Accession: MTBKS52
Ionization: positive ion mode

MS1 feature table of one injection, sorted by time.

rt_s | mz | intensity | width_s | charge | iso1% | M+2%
323 | 816.206 | 1.2e1 | 5 | - | - | -
324 | 520.234 | 4.0e1 | 10 | - | - | -
324 | 112.014 | 3.0e1 | 12 | - | - | -
324 | 835.281 | 7.3e1 | 4 | - | - | -
325 | 111.022 | 5.9e1 | 9 | - | - | -
325 | 141.966 | 4.8e1 | 12 | - | - | -
325 | 337.293 | 1.0e1 | 3 | - | - | -
326 | 1122.342 | 1.1e1 | 5 | - | - | -
326 | 721.075 | 5.7e1 | 4 | - | - | -
327 | 113.967 | 6.5e1 | 11 | - | - | -
327 | 111.991 | 2.6e1 | 4 | - | - | -
327 | 741.246 | 2.9e1 | 3 | - | - | -
328 | 720.220 | 5.4e1 | 3 | - | - | -
328 | 111.985 | 2.4e1 | 6 | - | - | -
328 | 491.123 | 9.9e1 | 4 | - | - | -
328 | 681.172 | 3.0e1 | 5 | - | - | -
328 | 685.191 | 2.7e1 | 2 | - | - | -
330 | 128.955 | 6.2e1 | 9 | - | - | -
330 | 112.961 | 1.1e1 | 4 | - | - | -
331 | 141.962 | 4.7e1 | 3 | - | - | -
331 | 772.236 | 2.8e1 | 6 | - | - | -
331 | 100.507 | 1.6e1 | 5 | - | - | -
333 | 141.967 | 5.7e1 | 3 | - | - | -
334 | 835.284 | 5.8e1 | 5 | - | - | -
334 | 111.972 | 9.6e0 | 3 | - | - | -
335 | 111.019 | 6.5e1 | 7 | - | - | -
335 | 112.019 | 3.1e1 | 6 | - | - | -
336 | 186.966 | 4.4e1 | 4 | - | - | -
336 | 742.243 | 2.5e1 | 3 | - | - | -
337 | 625.205 | 1.6e1 | 4 | - | - | -
337 | 832.234 | 1.3e1 | 4 | - | - | -
338 | 661.201 | 6.3e1 | 5 | - | - | -
338 | 111.980 | 1.7e1 | 6 | - | - | -
338 | 100.509 | 1.2e1 | 5 | - | - | -
338 | 491.124 | 5.1e1 | 3 | - | - | -
339 | 493.139 | 9.2e1 | 3 | 1 | 26 | -
339 | 551.152 | 3.7e1 | 4 | - | - | -
339 | 767.303 | 2.2e1 | 5 | - | - | -
340 | 128.956 | 6.5e1 | 18 | - | - | -
341 | 113.968 | 6.5e1 | 4 | - | - | -
341 | 177.048 | 1.0e1 | 3 | - | - | -
342 | 112.015 | 2.6e1 | 6 | - | - | -
343 | 141.968 | 6.1e1 | 5 | - | - | -
343 | 114.976 | 1.8e1 | 4 | - | - | -
344 | 641.184 | 1.0e1 | 4 | - | - | -
345 | 207.158 | 1.1e1 | 2 | - | - | -
347 | 111.990 | 3.2e1 | 3 | - | - | -
347 | 115.967 | 1.6e1 | 3 | - | - | -
347 | 111.983 | 2.3e1 | 7 | - | - | -
348 | 130.972 | 6.9e1 | 20 | - | - | -
349 | 171.998 | 1.3e1 | 6 | - | - | -
349 | 114.076 | 1.3e1 | 6 | - | - | -
350 | 1310.820 | 1.5e1 | 4 | - | - | -
351 | 111.987 | 1.7e1 | 5 | - | - | -
352 | 113.967 | 8.6e1 | 23 | - | - | -
353 | 141.967 | 5.6e1 | 8 | - | - | -
354 | 329.991 | 1.0e2 | 3 | - | - | -
354 | 237.965 | 9.4e1 | 4 | - | - | -
354 | 139.042 | 8.3e1 | 4 | - | - | -
354 | 121.034 | 4.2e1 | 4 | - | - | -
354 | 111.022 | 6.8e1 | 26 | - | - | -
355 | 112.019 | 3.0e1 | 9 | - | - | -
355 | 689.221 | 5.1e1 | 4 | - | - | -
355 | 690.214 | 2.2e1 | 4 | - | - | -
356 | 154.996 | 2.1e1 | 4 | - | - | -
357 | 156.986 | 1.4e1 | 5 | - | - | -
358 | 115.968 | 1.9e1 | 10 | - | - | -
359 | 186.965 | 4.8e1 | 4 | - | - | -
362 | 100.510 | 1.8e1 | 7 | - | - | -
362 | 469.122 | 9.4e1 | 4 | - | - | -
363 | 111.022 | 8.4e1 | 38 | - | - | -
364 | 775.225 | 8.3e1 | 5 | - | - | -
364 | 154.994 | 1.8e1 | 4 | - | - | -
365 | 1050.205 | 1.0e1 | 3 | - | - | -
365 | 143.960 | 9.1e0 | 6 | - | - | -
367 | 114.075 | 8.9e0 | 5 | - | - | -
368 | 331.083 | 3.2e1 | 4 | - | - | -
368 | 112.958 | 1.6e1 | 4 | - | - | -
368 | 711.172 | 2.1e1 | 5 | - | - | -
368 | 1279.034 | 1.8e1 | 5 | - | - | -
368 | 630.145 | 1.5e1 | 3 | - | - | -
370 | 867.262 | 1.2e1 | 3 | - | - | -
370 | 715.164 | 9.1e0 | 5 | - | - | -
371 | 141.966 | 6.0e1 | 5 | - | - | -
372 | 1310.261 | 1.4e1 | 3 | - | - | -
373 | 477.136 | 3.0e1 | 3 | - | - | -
373 | 1462.089 | 2.8e1 | 4 | - | - | -
374 | 821.239 | 1.3e1 | 6 | - | - | -
374 | 115.967 | 2.1e1 | 4 | - | - | -
375 | 169.986 | 1.9e1 | 5 | - | - | -
375 | 114.078 | 1.1e1 | 5 | - | - | -
375 | 983.250 | 1.0e1 | 5 | - | - | -
376 | 154.990 | 2.0e1 | 3 | - | - | -
378 | 145.951 | 1.2e1 | 3 | - | - | -
379 | 128.955 | 7.3e1 | 32 | - | - | -
379 | 110.016 | 1.9e1 | 7 | - | - | -
379 | 115.968 | 1.8e1 | 6 | - | - | -
380 | 179.146 | 8.8e1 | 5 | - | - | -
380 | 182.989 | 1.3e1 | 7 | - | - | -
383 | 100.511 | 1.6e1 | 11 | - | - | -
384 | 141.961 | 5.4e1 | 3 | - | - | -
384 | 130.971 | 8.5e1 | 54 | - | - | -
385 | 547.298 | 7.2e1 | 4 | - | - | -
386 | 255.217 | 4.3e1 | 2 | - | - | -
386 | 169.980 | 2.0e1 | 6 | - | - | -
388 | 145.938 | 1.6e1 | 4 | - | - | -
388 | 139.983 | 1.5e1 | 3 | - | - | -
388 | 419.105 | 9.9e1 | 4 | - | - | -
390 | 100.511 | 2.1e1 | 4 | - | - | -
390 | 114.073 | 1.0e1 | 6 | - | - | -
390 | 893.806 | 1.3e1 | 5 | - | - | -
392 | 111.987 | 3.4e1 | 3 | - | - | -
392 | 114.089 | 5.1e0 | 5 | - | - | -
392 | 186.963 | 5.3e1 | 6 | - | - | -
397 | 115.967 | 2.1e1 | 3 | - | - | -
397 | 182.974 | 2.0e1 | 6 | - | - | -
397 | 1462.418 | 1.6e1 | 6 | - | - | -
397 | 140.998 | 1.1e1 | 4 | - | - | -
397 | 141.964 | 6.4e1 | 14 | - | - | -
397 | 800.301 | 3.6e1 | 4 | - | - | -
399 | 111.984 | 2.9e1 | 4 | - | - | -
399 | 154.992 | 1.8e1 | 8 | - | - | -
401 | 100.508 | 1.7e1 | 3 | - | - | -
401 | 117.962 | 1.0e1 | 8 | - | - | -
402 | 113.967 | 8.7e1 | 60 | - | - | -
403 | 141.966 | 6.9e1 | 3 | - | - | -
404 | 186.959 | 4.9e1 | 4 | - | - | -
404 | 159.117 | 1.4e1 | 4 | - | - | -
405 | 110.020 | 2.4e1 | 5 | - | - | -
405 | 114.972 | 1.1e1 | 7 | - | - | -
405 | 804.302 | 4.1e0 | 5 | - | - | -
406 | 128.957 | 7.2e1 | 8 | - | - | -
408 | 145.936 | 1.5e1 | 5 | - | - | -
410 | 186.965 | 6.0e1 | 9 | - | - | -
410 | 117.967 | 9.0e0 | 5 | - | - | -
410 | 128.953 | 7.1e1 | 6 | - | - | -
411 | 115.967 | 2.2e1 | 8 | - | - | -
412 | 110.017 | 3.2e1 | 5 | - | - | -
412 | 176.976 | 8.2e0 | 5 | - | - | -
413 | 141.966 | 6.7e1 | 3 | - | - | -
414 | 112.017 | 4.8e1 | 14 | - | - | -
415 | 186.961 | 5.3e1 | 5 | - | - | -
415 | 493.127 | 8.1e0 | 5 | - | - | -
415 | 112.516 | 5.1e0 | 5 | - | - | -
416 | 114.072 | 9.6e0 | 6 | - | - | -
416 | 111.021 | 9.5e1 | 35 | - | - | -
416 | 112.961 | 2.4e1 | 11 | - | - | -
419 | 169.980 | 2.0e1 | 5 | - | - | -
420 | 141.964 | 6.9e1 | 10 | - | - | -
420 | 581.301 | 1.6e1 | 3 | - | - | -
420 | 111.528 | 1.7e1 | 5 | - | - | -
420 | 341.143 | 1.3e1 | 4 | - | - | -
420 | 114.973 | 9.1e0 | 4 | - | - | -
421 | 100.509 | 1.5e1 | 4 | - | - | -
421 | 171.997 | 1.9e1 | 7 | - | - | -
422 | 186.967 | 6.0e1 | 9 | - | - | -
422 | 111.984 | 3.4e1 | 5 | - | - | -
422 | 519.146 | 2.7e1 | 3 | - | - | -
423 | 114.069 | 1.2e1 | 5 | - | - | -
423 | 112.021 | 3.8e1 | 4 | - | - | -
423 | 139.991 | 2.5e1 | 8 | - | - | -
423 | 115.968 | 2.3e1 | 8 | - | - | -
423 | 141.001 | 7.2e0 | 5 | - | - | -
424 | 128.956 | 8.2e1 | 9 | - | - | -
424 | 430.015 | 4.1e1 | 4 | - | - | -
424 | 114.074 | 1.2e1 | 7 | - | - | -
425 | 714.081 | 8.7e1 | 4 | - | - | -
425 | 426.033 | 3.0e1 | 4 | - | - | -
426 | 113.017 | 9.4e0 | 8 | - | - | -
427 | 112.016 | 4.8e1 | 5 | - | - | -
427 | 110.014 | 1.7e1 | 4 | - | - | -
428 | 301.079 | 5.9e1 | 4 | - | - | -
428 | 111.520 | 1.0e1 | 4 | - | - | -
428 | 269.080 | 1.4e1 | 3 | - | - | -
429 | 387.147 | 5.1e1 | 3 | - | - | -
429 | 112.020 | 2.3e1 | 3 | - | - | -
429 | 213.157 | 9.6e1 | 4 | - | - | -
429 | 367.197 | 8.8e1 | 4 | - | - | -
429 | 135.120 | 4.7e1 | 5 | - | - | -
430 | 177.134 | 8.6e1 | 3 | - | - | -
430 | 708.385 | 7.2e1 | 5 | - | - | -
430 | 133.101 | 3.7e1 | 6 | - | - | -
430 | 386.157 | 3.0e1 | 4 | - | - | -
430 | 775.281 | 2.5e1 | 4 | - | - | -
430 | 505.361 | 1.1e2 | 3 | - | - | -
430 | 1094.513 | 3.9e1 | 4 | - | - | -
430 | 391.152 | 1.6e1 | 3 | - | - | -
431 | 257.198 | 1.1e2 | 4 | - | - | -
431 | 307.093 | 9.5e1 | 5 | - | - | -
431 | 159.123 | 7.3e1 | 3 | - | - | -
431 | 196.147 | 6.7e1 | 3 | - | - | -
431 | 424.160 | 4.6e1 | 4 | - | - | -
431 | 125.097 | 1.6e1 | 5 | - | - | -
431 | 360.282 | 7.3e1 | 6 | - | - | -
433 | 676.252 | 2.5e1 | 6 | - | - | -
433 | 111.518 | 1.1e1 | 3 | - | - | -
433 | 325.115 | 8.1e0 | 4 | - | - | -
434 | 145.931 | 1.2e1 | 10 | - | - | -
434 | 182.990 | 1.7e1 | 3 | - | - | -
435 | 141.965 | 6.6e1 | 11 | - | - | -
435 | 112.957 | 1.7e1 | 3 | - | - | -
437 | 115.965 | 3.5e1 | 7 | - | - | -
437 | 293.208 | 2.3e1 | 4 | - | - | -
437 | 659.134 | 4.5e1 | 3 | - | - | -
437 | 127.969 | 7.1e0 | 5 | - | - | -
439 | 113.967 | 8.1e1 | 27 | - | - | -
439 | 144.980 | 4.1e0 | 5 | - | - | -
440 | 130.970 | 9.5e1 | 28 | - | - | -
440 | 154.996 | 2.9e1 | 6 | - | - | -
440 | 112.965 | 1.4e1 | 6 | - | - | -
440 | 201.022 | 7.1e0 | 4 | - | - | -
441 | 141.969 | 7.3e1 | 5 | - | - | -
441 | 112.520 | 9.1e0 | 4 | - | - | -
442 | 111.983 | 2.7e1 | 11 | - | - | -
442 | 113.017 | 1.1e1 | 5 | - | - | -
442 | 226.190 | 5.1e1 | 5 | - | - | -
443 | 110.022 | 3.2e1 | 13 | - | - | -
443 | 111.522 | 1.5e1 | 9 | - | - | -
443 | 112.520 | 9.1e0 | 4 | - | - | -
443 | 112.017 | 5.2e1 | 5 | - | - | -
443 | 169.980 | 1.8e1 | 4 | - | - | -
444 | 231.055 | 2.7e1 | 5 | - | - | -
444 | 139.991 | 2.4e1 | 5 | - | - | -
444 | 346.101 | 1.4e1 | 3 | - | - | -
444 | 127.969 | 6.6e0 | 3 | - | - | -
445 | 117.962 | 7.0e0 | 3 | - | - | -
445 | 401.184 | 7.0e1 | 5 | - | - | -
446 | 154.996 | 3.4e1 | 7 | - | - | -
446 | 115.970 | 2.4e1 | 5 | - | - | -
446 | 1463.530 | 7.3e0 | 5 | - | - | -
447 | 110.019 | 3.3e1 | 8 | - | - | -
448 | 100.507 | 2.1e1 | 9 | - | - | -
449 | 186.961 | 6.6e1 | 17 | - | - | -
449 | 139.996 | 2.1e1 | 4 | - | - | -
450 | 101.071 | 7.0e0 | 4 | - | - | -
450 | 112.015 | 4.7e1 | 4 | - | - | -
451 | 279.101 | 2.5e1 | 4 | - | - | -
451 | 145.945 | 1.2e1 | 5 | - | - | -
451 | 165.129 | 9.2e1 | 5 | - | - | -
451 | 285.067 | 4.0e1 | 4 | - | - | -
451 | 1705.700 | 1.1e1 | 4 | - | - | -
452 | 165.133 | 1.1e2 | 4 | 1 | 18 | -
452 | 147.120 | 8.7e1 | 5 | - | - | -
452 | 323.088 | 7.8e1 | 6 | 1 | 34 | -
452 | 238.070 | 4.7e1 | 5 | - | - | -
452 | 159.964 | 1.2e1 | 5 | - | - | -
452 | 155.980 | 9.3e0 | 4 | - | - | -
453 | 171.990 | 1.5e1 | 7 | - | - | -
454 | 613.309 | 4.3e1 | 5 | - | - | -
454 | 110.022 | 1.7e1 | 3 | - | - | -
454 | 362.296 | 7.0e1 | 6 | - | - | -
454 | 367.151 | 5.6e1 | 3 | - | - | -
454 | 736.392 | 3.8e1 | 4 | - | - | -
454 | 184.988 | 1.7e1 | 5 | - | - | -
454 | 115.975 | 1.5e1 | 4 | - | - | -
454 | 780.340 | 1.4e1 | 6 | - | - | -
455 | 159.123 | 1.1e2 | 6 | - | - | -
455 | 489.366 | 8.3e1 | 4 | - | - | -
455 | 426.185 | 3.1e1 | 3 | - | - | -
455 | 1044.635 | 2.9e1 | 4 | - | - | -
455 | 135.078 | 7.1e0 | 5 | - | - | -
456 | 177.131 | 1.1e2 | 5 | - | - | -
456 | 196.148 | 9.4e1 | 5 | - | - | -
456 | 712.424 | 8.6e1 | 5 | - | - | -
456 | 167.149 | 5.0e1 | 5 | - | - | -
456 | 625.470 | 4.6e1 | 4 | - | - | -
456 | 699.447 | 4.4e1 | 5 | - | - | -
456 | 710.414 | 2.8e1 | 5 | - | - | -
456 | 779.316 | 2.3e1 | 5 | - | - | -
456 | 325.091 | 1.7e1 | 4 | - | - | -
456 | 121.103 | 1.7e1 | 5 | - | - | -
456 | 131.086 | 1.2e1 | 4 | - | - | -
456 | 147.124 | 2.9e1 | 3 | - | - | -
457 | 481.329 | 3.7e1 | 4 | - | - | -
457 | 169.982 | 2.0e1 | 5 | - | - | -
457 | 111.076 | 1.2e1 | 6 | - | - | -
457 | 267.073 | 6.1e1 | 4 | - | - | -
457 | 386.171 | 6.0e1 | 5 | - | - | -
457 | 337.286 | 1.0e1 | 7 | - | - | -
458 | 128.958 | 5.0e1 | 6 | - | - | -
458 | 182.988 | 1.5e1 | 4 | - | - | -
458 | 109.096 | 9.8e0 | 4 | - | - | -
458 | 112.022 | 3.2e1 | 6 | - | - | -
459 | 100.507 | 1.3e1 | 8 | - | - | -
459 | 600.324 | 4.4e1 | 5 | - | - | -
460 | 1462.022 | 2.3e1 | 4 | - | - | -
460 | 154.999 | 1.6e1 | 5 | - | - | -
460 | 599.338 | 1.0e2 | 4 | - | - | -
461 | 273.088 | 7.7e1 | 3 | - | - | -
461 | 749.324 | 7.7e1 | 4 | - | - | -
461 | 115.080 | 1.7e1 | 6 | - | - | -
461 | 1286.102 | 6.1e0 | 4 | - | - | -
461 | 480.241 | 7.2e1 | 4 | - | - | -
461 | 524.270 | 4.9e1 | 5 | - | - | -
461 | 105.072 | 4.5e1 | 6 | - | - | -
461 | 504.239 | 4.2e1 | 4 | - | - | -
461 | 753.380 | 2.1e1 | 4 | - | - | -
461 | 139.992 | 1.6e1 | 7 | - | - | -
461 | 422.242 | 1.2e1 | 5 | - | - | -
461 | 114.975 | 9.5e0 | 5 | - | - | -
462 | 119.089 | 8.1e1 | 5 | - | - | -
462 | 109.109 | 1.7e1 | 3 | - | - | -
462 | 162.141 | 1.1e2 | 5 | - | - | -
462 | 137.136 | 7.7e1 | 4 | - | - | -
462 | 133.104 | 7.3e1 | 10 | - | - | -
462 | 135.123 | 6.8e1 | 10 | - | - | -
462 | 486.246 | 5.3e1 | 4 | - | - | -
462 | 761.317 | 2.9e1 | 4 | - | - | -
462 | 467.271 | 2.7e1 | 4 | - | - | -
465 | 158.009 | 9.1e0 | 4 | - | - | -
465 | 552.333 | 2.1e1 | 5 | - | - | -
466 | 159.961 | 8.1e0 | 5 | - | - | -
466 | 650.233 | 6.1e0 | 4 | - | - | -
466 | 126.966 | 1.4e1 | 3 | - | - | -
467 | 111.521 | 1.8e1 | 8 | - | - | -
467 | 114.076 | 1.2e1 | 7 | - | - | -
468 | 115.962 | 1.7e1 | 5 | - | - | -
469 | 110.022 | 3.3e1 | 8 | - | - | -
469 | 169.983 | 2.6e1 | 12 | - | - | -
469 | 117.942 | 1.5e1 | 5 | - | - | -
470 | 141.964 | 7.2e1 | 8 | - | - | -
470 | 184.960 | 5.1e0 | 4 | - | - | -
471 | 146.986 | 6.1e0 | 4 | - | - | -
471 | 141.961 | 7.2e1 | 4 | 1 | 19 | 34
471 | 112.522 | 7.1e0 | 2 | - | - | -
472 | 184.987 | 2.1e1 | 7 | - | - | -
472 | 482.263 | 1.3e1 | 5 | - | - | -
472 | 236.940 | 8.1e0 | 5 | - | - | -
472 | 131.979 | 4.1e0 | 5 | - | - | -
472 | 111.986 | 3.0e1 | 13 | - | - | -
472 | 100.514 | 2.3e1 | 6 | - | - | -
473 | 112.015 | 5.1e1 | 5 | - | - | -
473 | 241.887 | 2.1e1 | 6 | - | - | -
473 | 114.970 | 1.2e1 | 3 | - | - | -
473 | 141.004 | 1.1e1 | 5 | - | - | -
474 | 112.957 | 1.8e1 | 3 | - | - | -
474 | 102.025 | 5.1e0 | 5 | - | - | -
475 | 110.018 | 3.2e1 | 9 | - | - | -
475 | 257.229 | 7.2e1 | 4 | - | - | -
476 | 141.967 | 7.3e1 | 11 | - | - | -
476 | 622.230 | 7.5e0 | 4 | - | - | -
477 | 531.302 | 1.0e2 | 4 | - | - | -
477 | 127.041 | 9.4e0 | 5 | - | - | -
477 | 130.968 | 7.7e1 | 5 | - | - | -
478 | 639.260 | 1.0e2 | 4 | - | - | -
478 | 642.238 | 1.0e1 | 4 | - | - | -
479 | 128.954 | 7.5e1 | 4 | - | - | -
479 | 114.969 | 1.2e1 | 4 | - | - | -
479 | 603.332 | 1.1e1 | 4 | - | - | -
480 | 140.955 | 9.1e0 | 5 | - | - | -
481 | 171.996 | 2.5e1 | 9 | - | - | -
481 | 159.979 | 1.5e1 | 4 | - | - | -
482 | 159.971 | 1.8e1 | 5 | - | - | -
483 | 128.957 | 8.5e1 | 23 | - | - | -
483 | 186.965 | 6.5e1 | 6 | - | - | -
483 | 158.009 | 4.2e0 | 3 | - | - | -
483 | 137.981 | 9.1e0 | 3 | - | - | -
484 | 113.027 | 7.1e0 | 5 | - | - | -
484 | 101.008 | 3.0e0 | 4 | - | - | -
485 | 195.139 | 6.1e0 | 5 | - | - | -
485 | 111.986 | 3.3e1 | 8 | - | - | -
486 | 100.013 | 1.0e1 | 5 | - | - | -
486 | 101.516 | 5.1e0 | 6 | - | - | -
486 | 100.509 | 2.3e1 | 14 | - | - | -
486 | 113.017 | 1.3e1 | 7 | - | - | -
487 | 115.966 | 2.4e1 | 13 | - | - | -
487 | 113.965 | 8.5e1 | 4 | - | - | -
487 | 182.986 | 2.2e1 | 7 | - | - | -
487 | 654.237 | 7.1e0 | 3 | - | - | -
488 | 130.972 | 9.3e1 | 33 | - | - | -
488 | 154.998 | 2.9e1 | 3 | - | - | -
488 | 114.972 | 1.5e1 | 5 | - | - | -
489 | 143.955 | 1.9e1 | 3 | - | - | -
489 | 140.970 | 8.1e0 | 3 | - | - | -
490 | 169.983 | 2.3e1 | 7 | - | - | -
490 | 201.007 | 9.1e0 | 4 | - | - | -
491 | 204.974 | 4.4e0 | 5 | - | - | -
491 | 110.016 | 3.0e1 | 6 | - | - | -
491 | 139.024 | 8.1e0 | 3 | - | - | -
492 | 111.517 | 1.8e1 | 6 | - | - | -
492 | 112.961 | 1.7e1 | 4 | - | - | -
493 | 112.015 | 5.2e1 | 16 | - | - | -
493 | 110.021 | 3.3e1 | 4 | - | - | -
493 | 182.983 | 2.2e1 | 8 | - | - | -
495 | 126.964 | 1.3e1 | 6 | - | - | -
495 | 101.064 | 4.1e0 | 5 | - | - | -
496 | 139.992 | 2.6e1 | 7 | - | - | -
496 | 303.881 | 1.2e1 | 3 | - | - | -
496 | 154.997 | 2.6e1 | 4 | - | - | -
496 | 143.965 | 2.2e1 | 4 | - | - | -
496 | 102.094 | 4.1e0 | 4 | - | - | -
497 | 211.168 | 1.2e1 | 5 | - | - | -
497 | 467.261 | 7.1e0 | 4 | - | - | -
498 | 128.956 | 7.9e1 | 15 | - | - | -
498 | 110.018 | 3.2e1 | 5 | - | - | -
498 | 184.991 | 2.5e1 | 4 | - | - | -
499 | 113.021 | 9.6e0 | 5 | - | - | -
499 | 141.966 | 7.9e1 | 11 | - | - | -
500 | 111.982 | 3.4e1 | 17 | - | - | -
500 | 112.519 | 1.2e1 | 7 | - | - | -
